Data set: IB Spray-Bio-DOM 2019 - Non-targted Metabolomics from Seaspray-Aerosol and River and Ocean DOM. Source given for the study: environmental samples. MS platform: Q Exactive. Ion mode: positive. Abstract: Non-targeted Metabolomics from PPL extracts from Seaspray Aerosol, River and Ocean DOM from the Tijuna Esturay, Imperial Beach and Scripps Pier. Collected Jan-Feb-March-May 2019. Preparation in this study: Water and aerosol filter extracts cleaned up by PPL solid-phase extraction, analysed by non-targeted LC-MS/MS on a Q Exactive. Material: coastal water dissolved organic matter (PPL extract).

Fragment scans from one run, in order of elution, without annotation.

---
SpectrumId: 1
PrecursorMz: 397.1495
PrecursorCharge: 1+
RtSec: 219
masses: [159.081, 173.096, 201.091, 213.092, 215.106, 217.086, 227.107, 231.102, 243.101, 255.102, 259.095, 269.117, 271.134, 273.113, 287.093, 287.129, 297.113, 301.108, 315.087, 315.124, 319.121, 333.097, 333.136, 343.118, 361.131, 379.105, 379.145, 380.135]
heights: [341, 364, 345, 343, 443, 348, 419, 345, 357, 369, 384, 478, 347, 498, 396, 641, 370, 343, 342, 732, 377, 495, 749, 466, 772, 387, 1000, 361]

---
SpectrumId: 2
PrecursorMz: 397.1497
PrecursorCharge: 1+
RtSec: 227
masses: [171.117, 173.096, 189.091, 199.111, 201.091, 215.107, 227.107, 231.101, 241.123, 245.117, 255.102, 259.095, 269.118, 273.113, 287.093, 287.128, 297.113, 301.109, 315.123, 319.121, 333.098, 333.135, 343.118, 361.130, 365.135, 379.105, 379.145, 380.135]
heights: [328, 418, 352, 324, 388, 354, 438, 369, 339, 364, 346, 324, 496, 480, 385, 526, 411, 315, 867, 363, 392, 792, 417, 844, 355, 323, 1000, 347]

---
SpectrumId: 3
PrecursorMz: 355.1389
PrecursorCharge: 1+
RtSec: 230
masses: [157.101, 173.097, 175.075, 175.112, 177.091, 185.096, 187.112, 189.091, 199.112, 201.091, 203.107, 217.086, 217.123, 227.107, 229.122, 231.101, 245.080, 245.117, 273.113, 277.111, 291.088, 291.124, 301.108, 309.136, 319.120, 323.123, 337.133, 338.126]
heights: [438, 502, 407, 405, 435, 468, 405, 595, 466, 406, 728, 452, 539, 496, 506, 667, 425, 744, 994, 450, 452, 976, 524, 586, 1000, 443, 997, 474]

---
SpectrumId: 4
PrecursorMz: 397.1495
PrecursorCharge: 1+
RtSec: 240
masses: [109.065, 173.096, 185.096, 189.091, 199.112, 201.091, 213.091, 215.107, 227.107, 229.122, 231.101, 241.123, 245.117, 255.102, 269.118, 273.112, 287.128, 297.113, 301.108, 315.123, 333.097, 333.135, 343.118, 351.147, 361.130, 365.132, 379.142, 397.155]
heights: [336, 416, 345, 395, 430, 371, 419, 469, 493, 352, 377, 429, 496, 364, 520, 480, 629, 384, 346, 980, 384, 810, 441, 505, 806, 372, 1000, 862]

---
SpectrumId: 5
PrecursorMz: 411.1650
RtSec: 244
masses: [109.065, 189.090, 201.091, 213.092, 215.107, 227.107, 241.123, 245.116, 255.102, 257.116, 269.117, 273.113, 283.133, 287.129, 301.108, 301.144, 311.128, 319.119, 329.102, 329.139, 347.114, 347.151, 357.134, 365.121, 375.108, 375.146, 393.120, 393.165]
heights: [417, 438, 422, 404, 487, 528, 480, 419, 423, 465, 510, 478, 583, 521, 680, 513, 498, 430, 539, 889, 827, 769, 528, 554, 513, 939, 543, 1000]

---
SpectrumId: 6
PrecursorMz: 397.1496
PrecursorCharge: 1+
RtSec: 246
masses: [95.049, 109.065, 173.096, 199.112, 201.091, 203.107, 215.107, 227.107, 229.122, 231.101, 241.123, 245.117, 255.102, 269.118, 273.113, 287.093, 287.128, 301.108, 305.140, 315.124, 319.121, 333.097, 333.134, 343.118, 351.147, 361.130, 379.141, 397.154]
heights: [326, 322, 388, 351, 332, 313, 414, 470, 335, 367, 388, 384, 334, 397, 504, 301, 554, 408, 329, 804, 374, 311, 1000, 396, 391, 735, 885, 658]

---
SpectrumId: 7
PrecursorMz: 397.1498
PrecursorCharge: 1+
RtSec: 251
masses: [173.096, 185.096, 187.112, 199.112, 213.091, 215.107, 227.107, 229.122, 231.101, 245.116, 255.102, 259.096, 269.118, 271.133, 273.113, 287.128, 297.112, 301.108, 315.123, 315.160, 319.120, 333.134, 343.118, 351.147, 361.129, 361.167, 379.140, 397.153]
heights: [355, 342, 343, 350, 344, 371, 458, 378, 399, 419, 386, 354, 498, 347, 485, 660, 410, 331, 847, 336, 373, 953, 372, 492, 829, 324, 1000, 668]

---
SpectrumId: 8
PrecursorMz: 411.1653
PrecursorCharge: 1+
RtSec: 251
masses: [173.096, 201.091, 215.107, 227.107, 229.122, 241.122, 255.102, 257.118, 259.097, 269.117, 273.113, 283.133, 287.128, 301.108, 301.144, 311.128, 315.124, 329.102, 329.139, 347.113, 347.151, 357.135, 365.121, 375.106, 375.146, 393.119, 393.159, 411.170]
heights: [417, 417, 441, 493, 471, 490, 433, 486, 413, 442, 526, 604, 481, 554, 591, 504, 449, 583, 926, 747, 737, 578, 447, 484, 886, 551, 1000, 972]

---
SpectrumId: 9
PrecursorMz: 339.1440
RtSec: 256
masses: [109.065, 119.086, 145.101, 157.101, 159.080, 159.117, 161.096, 171.117, 173.096, 187.112, 189.091, 201.091, 203.106, 215.107, 229.087, 229.122, 233.116, 247.132, 257.117, 261.114, 275.093, 275.129, 285.113, 293.140, 303.124, 307.129, 321.138, 322.130]
heights: [311, 310, 386, 333, 323, 383, 360, 344, 484, 496, 345, 411, 361, 610, 337, 645, 386, 381, 620, 382, 360, 895, 340, 497, 710, 402, 1000, 415]

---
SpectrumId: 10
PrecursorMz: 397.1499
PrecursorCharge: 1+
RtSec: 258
masses: [109.065, 159.081, 173.096, 199.112, 201.091, 227.107, 229.122, 231.101, 241.123, 243.102, 245.117, 255.102, 259.096, 269.118, 273.112, 287.128, 291.124, 297.112, 301.108, 305.139, 315.123, 319.120, 333.134, 343.118, 351.146, 361.129, 379.141, 397.153]
heights: [347, 368, 347, 373, 362, 427, 406, 360, 498, 389, 350, 417, 371, 453, 489, 638, 403, 374, 395, 368, 889, 378, 966, 415, 450, 783, 1000, 667]

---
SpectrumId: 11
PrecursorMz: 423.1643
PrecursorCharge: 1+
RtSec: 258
masses: [93.070, 95.049, 107.086, 109.065, 111.044, 135.080, 175.075, 227.107, 241.123, 257.117, 271.133, 281.117, 295.133, 299.128, 313.108, 313.144, 331.119, 341.139, 345.136, 359.108, 359.154, 369.134, 377.167, 387.146, 391.150, 405.119, 405.161, 423.169]
heights: [462, 317, 339, 300, 426, 437, 313, 317, 332, 307, 321, 307, 384, 349, 310, 416, 323, 640, 306, 371, 627, 363, 342, 650, 349, 386, 884, 1000]

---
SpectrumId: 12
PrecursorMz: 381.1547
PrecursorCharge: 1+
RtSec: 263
masses: [157.101, 164.071, 171.117, 173.096, 187.112, 201.091, 211.112, 215.107, 229.122, 243.101, 243.138, 253.122, 257.117, 271.103, 271.134, 289.110, 289.144, 299.129, 303.125, 317.105, 317.140, 327.123, 335.114, 335.152, 345.135, 349.139, 363.148, 381.160]
heights: [338, 472, 302, 346, 299, 334, 336, 415, 369, 434, 314, 332, 467, 329, 529, 322, 373, 702, 388, 396, 788, 303, 357, 401, 726, 577, 924, 1000]

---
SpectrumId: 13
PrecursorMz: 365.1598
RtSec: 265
masses: [157.101, 171.117, 173.096, 185.096, 187.112, 199.112, 211.112, 213.091, 213.127, 215.107, 227.107, 241.123, 245.116, 255.102, 255.138, 259.132, 273.114, 283.133, 287.130, 301.109, 301.144, 319.119, 319.158, 329.103, 329.140, 333.144, 347.116, 347.155]
heights: [369, 335, 362, 340, 313, 374, 306, 384, 385, 340, 410, 440, 321, 439, 462, 345, 448, 557, 343, 569, 847, 554, 463, 312, 653, 559, 749, 1000]

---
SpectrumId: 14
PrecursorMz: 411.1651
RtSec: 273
masses: [109.065, 154.086, 201.091, 215.107, 227.108, 229.123, 241.122, 243.102, 255.138, 257.117, 259.133, 269.118, 273.113, 283.133, 285.149, 287.129, 301.108, 301.144, 311.128, 315.124, 329.139, 333.135, 347.114, 347.149, 357.134, 375.145, 393.159, 411.171]
heights: [369, 600, 440, 397, 484, 372, 497, 373, 405, 369, 378, 464, 443, 493, 397, 492, 408, 559, 499, 417, 1000, 403, 463, 802, 483, 839, 823, 698]

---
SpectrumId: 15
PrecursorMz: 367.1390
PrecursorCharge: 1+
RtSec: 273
masses: [145.101, 157.101, 171.117, 173.096, 187.112, 201.091, 203.107, 211.112, 215.107, 229.123, 243.101, 243.138, 257.118, 261.112, 275.129, 285.113, 285.149, 289.110, 303.123, 303.160, 313.144, 321.135, 331.118, 331.155, 335.123, 349.131, 349.169, 367.142]
heights: [352, 399, 366, 412, 424, 409, 335, 336, 537, 552, 490, 359, 652, 401, 560, 615, 501, 338, 916, 521, 348, 700, 729, 618, 434, 1000, 576, 975]

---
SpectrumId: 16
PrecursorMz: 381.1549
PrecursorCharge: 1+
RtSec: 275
masses: [109.065, 145.101, 157.102, 159.081, 171.117, 173.096, 187.112, 201.091, 211.112, 213.128, 215.107, 229.122, 243.102, 243.139, 253.123, 257.117, 271.133, 285.113, 289.145, 299.128, 303.125, 317.106, 317.139, 335.151, 345.134, 349.138, 363.147, 381.158]
heights: [319, 329, 307, 303, 346, 359, 341, 344, 322, 327, 458, 503, 314, 334, 344, 516, 543, 348, 367, 636, 361, 350, 907, 550, 712, 381, 946, 1000]

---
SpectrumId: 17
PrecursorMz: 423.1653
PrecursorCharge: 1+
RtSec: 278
masses: [95.049, 107.086, 109.065, 119.086, 147.081, 173.096, 211.112, 215.107, 225.128, 227.108, 239.108, 253.123, 257.117, 267.138, 271.131, 281.118, 295.134, 299.128, 313.145, 323.128, 341.139, 345.137, 359.150, 369.130, 377.164, 387.144, 405.156, 423.169]
heights: [303, 263, 312, 265, 275, 269, 320, 267, 289, 327, 289, 324, 327, 302, 278, 318, 283, 458, 463, 264, 530, 275, 576, 293, 333, 662, 785, 1000]

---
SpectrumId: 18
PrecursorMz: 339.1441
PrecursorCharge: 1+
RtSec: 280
masses: [119.086, 145.101, 157.101, 159.081, 159.117, 161.096, 173.096, 177.091, 187.112, 201.091, 201.128, 203.107, 205.122, 215.107, 229.123, 233.117, 243.102, 247.132, 257.118, 261.111, 275.129, 293.140, 303.124, 303.160, 307.129, 321.137, 321.173, 339.149]
heights: [359, 392, 379, 321, 382, 323, 446, 337, 546, 401, 320, 320, 332, 552, 680, 501, 353, 376, 616, 395, 921, 558, 690, 448, 370, 1000, 321, 919]

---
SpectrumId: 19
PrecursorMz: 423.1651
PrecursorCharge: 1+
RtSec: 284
masses: [95.049, 109.065, 175.075, 177.091, 189.091, 211.112, 215.107, 225.128, 241.123, 243.102, 253.122, 257.118, 267.138, 271.133, 281.117, 285.113, 299.129, 313.144, 317.139, 341.139, 345.135, 359.113, 359.150, 369.134, 377.163, 387.142, 405.157, 423.169]
heights: [357, 403, 336, 311, 310, 340, 340, 318, 310, 323, 394, 367, 333, 404, 374, 317, 393, 556, 307, 717, 348, 323, 690, 372, 532, 626, 945, 1000]

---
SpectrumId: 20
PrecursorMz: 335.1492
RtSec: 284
masses: [89.060, 107.086, 109.065, 143.086, 145.101, 157.101, 159.117, 171.117, 173.096, 183.117, 187.112, 199.111, 201.090, 211.112, 215.106, 225.128, 229.122, 243.100, 243.138, 257.116, 271.134, 289.110, 289.145, 299.129, 303.134, 317.109, 317.142, 317.180]
heights: [302, 307, 302, 326, 347, 420, 333, 412, 385, 416, 385, 322, 362, 346, 428, 360, 716, 363, 567, 372, 828, 318, 822, 544, 637, 445, 1000, 317]

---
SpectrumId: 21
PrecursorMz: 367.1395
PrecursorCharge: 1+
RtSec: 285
masses: [145.101, 157.101, 159.081, 171.117, 173.096, 187.112, 201.091, 203.107, 215.107, 229.123, 243.102, 243.138, 257.118, 257.154, 261.112, 275.128, 285.113, 285.149, 289.108, 303.124, 303.160, 313.144, 321.134, 331.118, 331.155, 349.130, 349.167, 367.143]
heights: [319, 324, 288, 369, 366, 328, 337, 324, 455, 439, 435, 303, 603, 292, 404, 428, 485, 473, 303, 804, 516, 295, 486, 509, 547, 701, 488, 1000]

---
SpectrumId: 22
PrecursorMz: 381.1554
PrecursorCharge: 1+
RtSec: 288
masses: [157.101, 164.071, 171.117, 173.096, 187.112, 201.091, 211.112, 215.107, 225.128, 229.123, 243.102, 243.139, 253.123, 257.118, 271.133, 275.129, 285.113, 289.143, 299.128, 303.124, 317.139, 327.123, 335.150, 345.134, 345.172, 349.139, 363.146, 381.158]
heights: [349, 373, 295, 349, 311, 331, 324, 437, 306, 543, 341, 350, 376, 533, 607, 373, 308, 427, 638, 430, 925, 375, 486, 715, 315, 412, 1000, 831]

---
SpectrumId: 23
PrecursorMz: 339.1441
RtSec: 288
masses: [117.055, 145.101, 157.101, 159.081, 159.117, 171.117, 173.096, 177.091, 187.112, 201.091, 201.128, 215.107, 219.101, 229.123, 233.117, 243.102, 247.132, 257.118, 261.113, 272.092, 275.128, 293.139, 303.123, 303.160, 307.128, 321.135, 321.173, 339.146]
heights: [563, 360, 337, 353, 403, 350, 530, 369, 469, 446, 345, 677, 345, 595, 524, 389, 440, 593, 594, 433, 1000, 604, 730, 457, 434, 914, 345, 952]

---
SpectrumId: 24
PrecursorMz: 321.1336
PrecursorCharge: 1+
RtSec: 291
masses: [109.065, 119.086, 145.101, 157.101, 159.117, 161.096, 169.101, 171.117, 173.096, 187.112, 201.091, 201.127, 203.106, 215.106, 229.122, 243.135, 257.118, 257.154, 261.150, 275.129, 275.166, 285.114, 285.149, 289.118, 289.154, 303.128, 303.162, 321.138]
heights: [195, 216, 219, 324, 234, 206, 201, 259, 281, 314, 286, 226, 213, 341, 375, 249, 390, 352, 192, 466, 215, 229, 264, 333, 385, 609, 415, 1000]

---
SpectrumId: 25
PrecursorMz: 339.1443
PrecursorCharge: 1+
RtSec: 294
masses: [109.065, 111.081, 119.086, 139.050, 145.101, 157.101, 159.081, 159.117, 171.117, 173.096, 177.091, 187.112, 201.091, 205.122, 215.107, 229.123, 231.138, 233.117, 243.101, 247.132, 257.118, 261.113, 275.128, 293.139, 303.123, 303.159, 321.135, 339.146]
heights: [342, 818, 355, 399, 419, 342, 342, 441, 360, 578, 380, 530, 431, 367, 652, 785, 341, 433, 360, 542, 592, 446, 1000, 679, 837, 501, 946, 863]

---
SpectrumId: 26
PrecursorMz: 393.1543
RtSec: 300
masses: [107.086, 135.081, 157.101, 171.117, 173.096, 199.112, 213.092, 215.106, 227.107, 241.123, 255.138, 269.119, 283.134, 285.150, 287.129, 301.145, 311.129, 311.165, 315.125, 329.140, 329.176, 347.152, 357.135, 357.172, 361.139, 375.147, 375.187, 393.158]
heights: [243, 214, 224, 222, 288, 255, 224, 231, 282, 361, 267, 307, 399, 244, 305, 439, 376, 282, 267, 652, 271, 479, 402, 301, 235, 719, 330, 1000]

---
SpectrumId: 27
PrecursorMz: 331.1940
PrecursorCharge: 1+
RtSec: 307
masses: [81.070, 93.070, 95.049, 95.086, 103.039, 105.070, 107.086, 109.065, 119.086, 121.065, 121.101, 123.117, 129.073, 131.086, 133.101, 135.081, 145.101, 147.080, 163.075, 171.117, 173.133, 187.148, 197.133, 225.129, 285.150, 313.116, 313.147, 331.195]
heights: [131, 127, 73, 103, 48, 57, 109, 58, 62, 79, 70, 64, 54, 58, 51, 98, 65, 47, 64, 47, 114, 49, 45, 45, 80, 81, 71, 1000]

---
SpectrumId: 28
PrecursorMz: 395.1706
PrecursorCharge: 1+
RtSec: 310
masses: [109.065, 157.101, 173.096, 185.096, 187.112, 211.112, 215.107, 225.128, 229.122, 243.138, 253.123, 257.117, 267.138, 271.133, 285.113, 285.149, 299.129, 313.144, 317.139, 331.119, 331.155, 341.139, 349.128, 349.166, 359.150, 377.122, 377.161, 395.173]
heights: [396, 372, 475, 390, 389, 392, 455, 386, 405, 455, 448, 505, 396, 567, 414, 616, 426, 856, 574, 388, 916, 370, 375, 425, 894, 416, 1000, 894]

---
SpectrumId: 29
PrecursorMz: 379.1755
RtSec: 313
masses: [121.065, 145.101, 157.101, 171.117, 173.096, 185.096, 199.112, 213.127, 215.107, 227.107, 229.122, 241.122, 255.138, 269.118, 269.154, 273.113, 287.129, 297.149, 301.145, 315.124, 315.160, 333.134, 333.171, 343.118, 343.155, 361.128, 361.167, 379.179]
heights: [251, 250, 312, 340, 268, 279, 322, 285, 260, 386, 315, 394, 378, 370, 347, 256, 358, 462, 354, 422, 606, 359, 293, 340, 538, 513, 667, 1000]

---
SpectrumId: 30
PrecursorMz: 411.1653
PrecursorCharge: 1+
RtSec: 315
masses: [95.049, 109.065, 119.086, 157.101, 173.096, 189.091, 199.112, 203.107, 215.107, 227.107, 231.101, 241.123, 245.117, 255.138, 269.117, 283.133, 287.128, 301.144, 311.128, 315.123, 329.139, 333.134, 347.149, 357.134, 365.160, 375.142, 393.153, 411.162]
heights: [451, 513, 438, 476, 466, 435, 503, 429, 483, 478, 447, 599, 598, 469, 490, 575, 691, 866, 439, 594, 767, 617, 1000, 488, 500, 884, 940, 904]

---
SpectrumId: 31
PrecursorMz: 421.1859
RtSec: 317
masses: [83.049, 95.049, 107.086, 109.065, 121.065, 123.080, 135.080, 145.101, 147.081, 157.101, 159.081, 161.096, 185.096, 195.117, 241.122, 269.118, 283.134, 297.149, 311.129, 311.165, 339.160, 357.133, 357.171, 375.142, 385.167, 403.139, 403.184, 403.261]
heights: [502, 510, 550, 535, 486, 517, 466, 466, 481, 587, 462, 467, 520, 460, 500, 496, 506, 579, 510, 539, 721, 723, 782, 677, 715, 686, 1000, 702]

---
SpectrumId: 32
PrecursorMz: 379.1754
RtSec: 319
masses: [109.065, 157.101, 171.117, 173.096, 187.111, 199.112, 213.127, 215.107, 227.107, 229.123, 241.122, 255.102, 255.138, 269.118, 269.154, 273.113, 287.129, 297.149, 301.145, 315.124, 315.160, 333.134, 333.171, 343.118, 343.155, 361.128, 361.166, 379.179]
heights: [303, 376, 306, 322, 301, 309, 302, 310, 369, 307, 379, 303, 409, 372, 370, 338, 404, 523, 302, 493, 786, 421, 369, 312, 577, 485, 794, 1000]

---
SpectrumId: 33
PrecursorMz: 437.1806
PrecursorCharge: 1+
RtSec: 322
masses: [83.049, 95.049, 109.065, 135.080, 147.081, 173.096, 199.112, 211.112, 215.107, 225.128, 227.108, 253.123, 281.154, 285.149, 295.133, 299.129, 313.144, 327.160, 331.155, 337.143, 341.139, 355.154, 373.166, 383.146, 391.179, 401.158, 419.172, 437.187]
heights: [269, 315, 312, 266, 283, 289, 271, 303, 299, 276, 286, 290, 279, 273, 272, 285, 377, 356, 275, 286, 295, 511, 543, 279, 292, 516, 627, 1000]

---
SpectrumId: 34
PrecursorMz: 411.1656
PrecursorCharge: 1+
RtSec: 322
masses: [83.049, 95.049, 107.086, 109.065, 119.086, 127.039, 135.080, 173.096, 177.005, 189.091, 227.107, 229.122, 231.102, 241.123, 269.118, 273.113, 283.133, 287.128, 301.144, 315.123, 329.138, 333.134, 347.150, 349.249, 365.161, 375.144, 393.153, 411.161]
heights: [440, 472, 441, 527, 482, 488, 458, 440, 813, 501, 493, 491, 447, 549, 543, 517, 483, 678, 673, 537, 883, 559, 1000, 501, 480, 762, 805, 708]

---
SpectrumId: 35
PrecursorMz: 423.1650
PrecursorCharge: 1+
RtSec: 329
masses: [83.049, 95.049, 109.065, 119.086, 123.080, 135.080, 147.080, 157.101, 161.096, 171.117, 225.128, 253.123, 257.118, 267.138, 299.128, 313.143, 327.123, 331.155, 341.139, 341.176, 345.134, 359.149, 377.160, 387.137, 387.187, 405.150, 405.196, 423.160]
heights: [434, 423, 576, 433, 482, 401, 437, 417, 445, 429, 418, 445, 412, 404, 480, 549, 463, 495, 622, 489, 584, 828, 507, 581, 525, 880, 424, 1000]

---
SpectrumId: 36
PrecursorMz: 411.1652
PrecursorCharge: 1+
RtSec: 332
masses: [81.034, 95.049, 107.086, 109.065, 123.080, 127.039, 135.081, 161.096, 173.096, 177.005, 189.091, 227.108, 229.123, 241.123, 245.117, 269.118, 273.113, 287.128, 301.144, 315.123, 329.139, 329.175, 347.149, 365.161, 375.144, 375.182, 393.152, 411.160]
heights: [667, 576, 550, 638, 537, 766, 571, 542, 620, 634, 526, 606, 529, 512, 626, 552, 603, 694, 733, 567, 752, 599, 921, 561, 835, 602, 1000, 864]

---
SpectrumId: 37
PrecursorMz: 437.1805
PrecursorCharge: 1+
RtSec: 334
masses: [93.070, 95.049, 107.086, 109.065, 119.086, 123.080, 135.080, 157.101, 173.096, 229.122, 239.108, 253.122, 267.138, 295.133, 309.148, 313.144, 327.159, 331.155, 337.143, 341.139, 355.154, 359.150, 373.166, 383.146, 391.180, 401.156, 419.170, 437.184]
heights: [325, 342, 302, 389, 353, 302, 327, 312, 339, 339, 342, 334, 327, 347, 329, 390, 409, 331, 303, 345, 613, 308, 729, 307, 316, 677, 676, 1000]

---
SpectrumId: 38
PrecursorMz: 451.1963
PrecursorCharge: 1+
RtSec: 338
masses: [83.049, 95.049, 95.086, 107.086, 109.065, 119.086, 121.065, 123.081, 133.101, 135.081, 137.060, 145.101, 147.081, 157.101, 161.096, 173.096, 175.076, 189.091, 267.138, 299.128, 309.149, 323.165, 327.160, 359.149, 369.170, 387.185, 415.179, 433.194]
heights: [600, 602, 592, 669, 798, 669, 530, 524, 499, 582, 548, 561, 548, 579, 557, 576, 524, 498, 504, 522, 609, 496, 520, 550, 774, 1000, 778, 872]

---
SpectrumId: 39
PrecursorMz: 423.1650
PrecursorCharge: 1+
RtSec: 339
masses: [95.049, 105.070, 107.086, 109.065, 119.086, 123.081, 135.080, 157.101, 161.096, 171.117, 173.096, 189.092, 227.108, 241.123, 299.129, 313.144, 341.139, 341.175, 345.134, 359.149, 359.187, 369.172, 377.161, 387.138, 387.187, 405.148, 405.203, 423.160]
heights: [458, 394, 420, 539, 387, 436, 425, 414, 394, 422, 407, 405, 384, 418, 425, 516, 492, 489, 387, 793, 390, 413, 448, 496, 512, 756, 521, 1000]

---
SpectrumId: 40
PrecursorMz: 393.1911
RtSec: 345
masses: [109.065, 119.086, 157.101, 171.117, 173.096, 199.112, 225.128, 227.107, 241.123, 243.138, 255.139, 269.118, 269.154, 283.133, 287.129, 301.144, 311.128, 311.165, 315.123, 315.160, 329.139, 329.176, 347.149, 357.133, 357.170, 375.144, 375.182, 393.194]
heights: [400, 392, 419, 374, 379, 359, 383, 381, 451, 359, 468, 435, 359, 477, 417, 458, 571, 480, 528, 426, 785, 611, 614, 460, 652, 959, 668, 1000]

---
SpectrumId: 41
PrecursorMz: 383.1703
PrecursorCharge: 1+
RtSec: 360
masses: [107.086, 109.065, 119.086, 133.101, 135.081, 157.101, 161.096, 171.117, 173.096, 175.112, 187.112, 189.091, 203.107, 217.122, 231.138, 241.123, 245.117, 255.138, 259.133, 273.113, 273.149, 287.128, 301.144, 305.139, 319.154, 347.149, 365.158, 383.167]
heights: [482, 505, 503, 444, 569, 460, 489, 572, 500, 441, 481, 448, 491, 561, 556, 557, 506, 508, 596, 465, 699, 766, 899, 577, 1000, 886, 999, 604]

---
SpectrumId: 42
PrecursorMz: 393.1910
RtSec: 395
masses: [81.070, 93.070, 105.070, 107.086, 109.065, 119.086, 121.065, 121.101, 133.101, 145.101, 157.102, 171.117, 187.112, 229.123, 241.123, 269.152, 283.168, 287.126, 297.146, 311.162, 315.157, 329.137, 329.173, 347.183, 357.168, 375.140, 375.179, 393.188]
heights: [313, 312, 359, 333, 318, 363, 325, 314, 311, 363, 371, 358, 330, 311, 346, 341, 373, 324, 404, 484, 362, 370, 577, 336, 556, 552, 690, 1000]

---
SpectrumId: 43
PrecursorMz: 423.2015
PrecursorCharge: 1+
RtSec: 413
masses: [81.070, 83.049, 93.070, 95.049, 105.070, 107.086, 109.065, 119.086, 121.065, 123.081, 133.101, 135.081, 145.101, 157.101, 159.117, 161.096, 171.117, 173.096, 225.092, 243.139, 281.153, 299.165, 313.143, 327.159, 341.175, 359.186, 387.179, 405.193]
heights: [596, 683, 651, 701, 586, 707, 735, 680, 615, 658, 725, 668, 801, 659, 566, 608, 673, 569, 1000, 572, 623, 592, 580, 806, 716, 851, 868, 988]

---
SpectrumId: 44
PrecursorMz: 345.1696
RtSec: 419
masses: [95.049, 95.086, 105.070, 107.085, 119.086, 131.086, 133.101, 143.086, 145.101, 157.102, 169.101, 171.117, 183.117, 189.091, 197.133, 203.107, 218.130, 239.144, 253.160, 267.137, 271.169, 281.153, 285.148, 299.163, 309.147, 327.158, 327.196, 345.167]
heights: [70, 73, 78, 81, 88, 73, 76, 70, 91, 98, 73, 85, 74, 71, 81, 77, 230, 79, 73, 76, 75, 142, 107, 192, 86, 238, 82, 1000]

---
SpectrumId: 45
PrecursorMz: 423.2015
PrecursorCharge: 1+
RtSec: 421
masses: [81.070, 93.070, 95.049, 95.086, 105.070, 107.086, 109.065, 119.086, 121.101, 123.080, 133.101, 135.081, 137.096, 145.101, 147.080, 149.096, 159.117, 161.096, 173.096, 177.091, 281.154, 299.164, 327.159, 341.175, 345.171, 359.187, 387.179, 405.193]
heights: [697, 580, 770, 624, 630, 849, 791, 797, 599, 696, 663, 685, 592, 705, 581, 551, 575, 720, 622, 539, 564, 708, 804, 707, 646, 831, 710, 1000]

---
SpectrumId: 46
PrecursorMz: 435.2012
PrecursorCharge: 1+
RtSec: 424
masses: [81.070, 93.070, 95.049, 95.086, 105.070, 107.085, 109.065, 119.086, 123.080, 133.101, 135.080, 145.101, 149.096, 157.101, 159.117, 161.096, 171.117, 187.112, 227.107, 255.139, 311.164, 325.180, 353.174, 357.171, 371.185, 399.176, 417.188, 435.207]
heights: [301, 330, 329, 345, 289, 446, 406, 419, 315, 375, 345, 367, 296, 360, 291, 357, 328, 320, 287, 292, 293, 324, 314, 282, 356, 420, 487, 1000]

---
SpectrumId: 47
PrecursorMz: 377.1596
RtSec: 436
masses: [81.070, 95.049, 107.086, 109.065, 119.086, 133.101, 135.081, 137.060, 145.101, 147.081, 161.096, 171.117, 173.096, 197.133, 225.128, 267.138, 285.149, 285.185, 299.165, 313.144, 313.180, 317.176, 331.154, 331.192, 341.175, 359.149, 359.186, 377.158]
heights: [256, 197, 212, 224, 254, 203, 200, 225, 259, 203, 210, 209, 211, 200, 202, 218, 210, 195, 271, 215, 329, 203, 259, 247, 341, 394, 507, 1000]

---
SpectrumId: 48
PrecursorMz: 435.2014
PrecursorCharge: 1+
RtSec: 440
masses: [81.070, 93.070, 95.049, 95.086, 105.070, 107.086, 109.065, 109.101, 119.086, 121.065, 121.101, 123.081, 133.101, 135.080, 137.096, 145.101, 147.080, 149.096, 159.117, 161.096, 173.096, 297.149, 311.164, 371.185, 399.172, 399.226, 417.187, 435.205]
heights: [169, 217, 184, 228, 250, 283, 211, 181, 239, 203, 264, 224, 201, 193, 185, 223, 174, 244, 172, 193, 183, 174, 170, 267, 168, 171, 328, 1000]

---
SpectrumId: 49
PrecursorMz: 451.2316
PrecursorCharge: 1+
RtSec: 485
masses: [81.070, 93.070, 95.049, 95.086, 99.044, 105.070, 107.085, 109.065, 109.101, 119.086, 121.065, 121.101, 123.081, 131.086, 133.101, 145.102, 147.081, 147.117, 149.097, 151.075, 157.102, 159.117, 161.096, 165.091, 171.117, 187.112, 415.211, 451.237]
heights: [101, 78, 85, 111, 76, 98, 113, 119, 103, 101, 81, 114, 119, 75, 98, 104, 67, 76, 85, 82, 80, 115, 89, 72, 66, 82, 67, 1000]

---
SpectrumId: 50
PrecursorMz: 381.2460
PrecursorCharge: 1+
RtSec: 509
masses: [79.054, 81.070, 91.054, 93.070, 95.049, 95.086, 97.065, 105.070, 107.086, 109.065, 109.101, 119.086, 121.065, 121.101, 123.081, 131.086, 133.101, 135.081, 145.101, 147.081, 147.117, 157.101, 159.117, 161.096, 171.117, 177.127, 205.160, 381.247]
heights: [78, 174, 75, 178, 76, 163, 85, 148, 143, 118, 98, 83, 94, 155, 91, 97, 141, 78, 100, 78, 78, 83, 94, 88, 79, 139, 84, 1000]

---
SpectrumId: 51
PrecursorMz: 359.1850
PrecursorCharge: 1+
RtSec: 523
masses: [81.070, 83.049, 93.070, 95.086, 105.070, 107.086, 109.101, 111.044, 119.086, 121.101, 133.101, 137.096, 143.085, 145.101, 157.101, 159.117, 163.076, 171.117, 179.107, 225.128, 267.139, 281.154, 299.165, 313.180, 327.160, 341.171, 341.212, 359.183]
heights: [54, 84, 51, 68, 55, 69, 64, 49, 75, 56, 66, 60, 51, 60, 48, 54, 57, 53, 50, 48, 47, 56, 56, 78, 60, 108, 102, 1000]
